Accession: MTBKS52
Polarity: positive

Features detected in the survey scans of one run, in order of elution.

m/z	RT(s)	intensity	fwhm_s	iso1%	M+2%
102.134	978	2.2e1	20	-	-
570.451	978	1.9e1	6	-	-
571.441	978	1.5e1	3	-	-
479.417	978	1.1e1	3	-	-
355.255	978	1.1e1	5	-	-
498.472	978	3.0e1	5	-	-
359.220	978	1.2e1	4	-	-
112.518	978	1.0e1	7	-	-
607.551	979	5.8e1	9	-	-
579.521	979	4.6e1	4	-	-
718.647	979	3.2e1	3	-	-
714.643	979	3.0e1	5	-	-
740.640	979	2.2e1	6	-	-
105.960	979	1.3e1	6	-	-
754.610	979	1.1e1	4	-	-
674.595	979	5.3e1	8	-	-
662.612	979	5.1e1	5	-	-
928.179	979	1.3e1	4	-	-
551.501	980	4.1e1	6	-	-
512.485	980	3.7e1	7	-	-
730.642	980	3.0e1	5	-	-
544.464	980	2.1e1	5	-	-
633.566	980	5.0e1	12	-	-
686.595	980	4.5e1	10	-	-
553.506	980	3.9e1	7	-	-
583.551	980	3.3e1	7	-	-
265.959	980	3.1e1	6	-	-
226.946	980	3.1e1	3	-	-
681.557	980	2.4e1	3	-	-
641.533	980	2.3e1	4	-	-
697.587	980	2.3e1	9	-	-
217.105	980	1.7e1	8	-	-
557.551	980	1.6e1	5	-	-
647.579	981	4.8e1	11	-	-
540.511	981	4.7e1	3	-	-
661.589	981	4.6e1	12	-	-
103.963	981	2.6e1	24	-	-
102.132	981	1.9e1	2	-	-
495.435	981	1.9e1	4	-	-
609.564	981	5.0e1	4	-	-
579.530	981	4.2e1	3	-	-
684.568	981	3.4e1	5	-	-
621.391	981	2.8e1	3	-	-
492.410	981	2.1e1	6	-	-
585.559	981	1.3e1	4	-	-
595.545	982	4.6e1	6	-	-
693.643	982	4.3e1	5	-	-
665.610	982	4.3e1	4	-	-
656.558	982	4.0e1	14	-	-
569.548	982	3.4e1	5	-	-
718.665	982	3.3e1	4	-	-
542.523	982	3.1e1	5	-	-
668.572	982	2.9e1	7	-	-
406.316	982	1.7e1	6	-	-
562.488	982	5.4e1	8	-	-
526.485	982	4.3e1	6	-	-
304.969	982	1.8e1	5	-	-
182.959	982	1.4e1	6	-	-
715.151	982	1.1e1	5	-	-
666.627	983	5.6e1	8	-	-
593.542	983	5.5e1	13	-	-
602.524	983	5.2e1	5	-	-
628.532	983	4.8e1	8	-	-
581.533	983	4.5e1	4	-	-
612.148	983	4.5e1	8	-	-
510.471	983	4.3e1	19	-	-
680.651	983	3.5e1	6	-	-
696.587	983	2.7e1	6	-	-
521.446	983	2.4e1	16	-	-
712.619	983	2.4e1	6	-	-
436.349	983	1.8e1	4	-	-
185.112	983	1.5e1	9	-	-
401.925	983	8.1e0	8	-	-
674.611	983	5.3e1	7	-	-
706.644	983	4.2e1	4	-	-
645.568	983	4.0e1	7	-	-
643.537	983	3.3e1	4	-	-
657.558	983	3.2e1	8	-	-
243.885	983	1.7e1	5	-	-
758.657	983	1.7e1	6	-	-
635.586	984	5.4e1	3	-	-
652.622	984	5.4e1	3	-	-
631.535	984	4.2e1	9	-	-
570.550	984	3.4e1	9	-	-
496.449	984	3.1e1	6	-	-
471.292	984	2.2e1	5	-	-
140.991	984	1.7e1	5	-	-
572.480	984	2.9e1	8	-	-
102.130	984	2.3e1	2	-	-
788.700	984	1.3e1	4	-	-
595.553	985	5.5e1	3	-	-
146.982	985	4.2e1	4	-	-
743.681	985	1.4e1	5	-	-
430.890	985	1.2e1	5	-	-
692.657	985	4.0e1	5	-	-
587.493	985	3.2e1	5	-	-
615.518	985	3.1e1	5	-	-
170.093	985	2.3e1	4	-	-
391.271	985	1.3e1	5	-	-
223.986	985	1.2e1	4	-	-
676.624	986	5.8e1	7	-	-
614.507	986	4.5e1	5	-	-
629.529	986	3.7e1	10	-	-
520.446	986	3.1e1	8	-	-
442.287	986	1.3e1	6	-	-
621.565	986	5.4e1	13	-	-
140.998	986	1.8e1	8	-	-
652.625	987	4.9e1	6	-	-
642.554	987	4.6e1	9	-	-
612.146	987	4.5e1	3	-	-
690.630	987	4.2e1	6	-	-
614.518	987	4.1e1	4	-	-
526.496	987	3.9e1	11	-	-
146.984	987	3.9e1	15	-	-
673.583	987	3.2e1	6	-	-
679.631	987	3.1e1	4	-	-
609.561	987	4.9e1	5	-	-
696.615	987	3.4e1	4	-	-
561.476	987	2.9e1	9	-	-
513.489	987	1.4e1	8	-	-
458.436	987	1.0e1	6	-	-
540.503	988	4.7e1	13	-	-
413.252	988	3.9e1	6	-	-
714.621	988	3.2e1	5	-	-
215.120	988	2.9e1	9	-	-
533.448	988	2.3e1	5	-	-
530.436	988	1.6e1	4	-	-
660.588	988	5.5e1	4	-	-
536.481	988	5.2e1	9	-	-
603.522	988	4.5e1	3	-	-
273.159	988	4.1e1	14	-	-
583.554	988	3.2e1	7	-	-
612.597	988	2.8e1	6	-	-
525.472	988	2.6e1	8	-	-
726.623	988	2.1e1	3	-	-
638.595	989	5.5e1	3	-	-
112.019	989	4.4e1	10	-	-
687.590	989	3.7e1	3	-	-
547.455	989	2.7e1	5	-	-
770.707	989	2.1e1	5	-	-
581.539	989	5.7e1	7	-	-
508.455	989	3.1e1	4	-	-
621.395	989	2.5e1	7	-	-
730.667	989	2.3e1	9	-	-
507.446	989	2.0e1	4	-	-
524.491	990	4.9e1	12	-	-
663.607	990	4.2e1	10	-	-
146.982	990	3.9e1	10	-	-
535.461	990	3.1e1	6	-	-
457.288	990	1.6e1	3	-	-
492.424	990	1.6e1	6	-	-
616.532	990	5.7e1	12	-	-
676.617	990	5.6e1	3	-	-
553.514	990	3.7e1	4	-	-
586.488	990	3.5e1	4	-	-
628.519	990	3.4e1	3	-	-
703.638	990	3.0e1	8	-	-
657.562	991	3.9e1	9	-	-
430.898	991	1.5e1	5	-	-
678.631	991	4.5e1	7	-	-
534.469	991	3.4e1	7	-	-
229.135	991	2.6e1	2	-	-
493.407	991	1.8e1	4	-	-
730.643	992	3.3e1	7	-	-
569.542	992	3.1e1	9	-	-
129.992	992	3.1e1	12	-	-
509.450	992	1.6e1	8	-	-
528.528	992	1.5e1	3	-	-
554.534	992	5.9e1	4	-	-
668.590	992	4.5e1	6	-	-
659.574	992	3.7e1	6	-	-
441.279	992	3.6e1	8	-	-
551.488	992	2.8e1	3	-	-
752.672	992	1.9e1	2	-	-
591.527	993	5.1e1	7	-	-
610.590	993	5.0e1	4	-	-
700.614	993	4.2e1	8	-	-
567.532	993	3.8e1	4	-	-
522.460	993	3.7e1	9	-	-
643.524	993	2.9e1	5	-	-
498.471	993	2.9e1	8	-	-
547.463	993	2.4e1	5	-	-
756.629	993	1.4e1	4	-	-
660.579	993	5.5e1	4	-	-
512.479	993	3.2e1	4	-	-
182.186	993	2.9e1	6	-	-
494.429	993	2.5e1	4	-	-
507.418	993	2.1e1	4	-	-
695.563	993	1.9e1	4	-	-
259.147	993	1.1e1	4	-	-
640.537	994	3.4e1	6	-	-
716.643	994	3.2e1	4	-	-
544.444	994	2.7e1	5	-	-
561.473	994	2.7e1	4	-	-
102.092	994	2.6e1	5	-	-
496.461	994	2.2e1	5	-	-
143.959	994	1.6e1	4	-	-
504.424	994	1.3e1	5	-	-
635.571	994	5.5e1	6	-	-
621.556	994	5.4e1	8	-	-
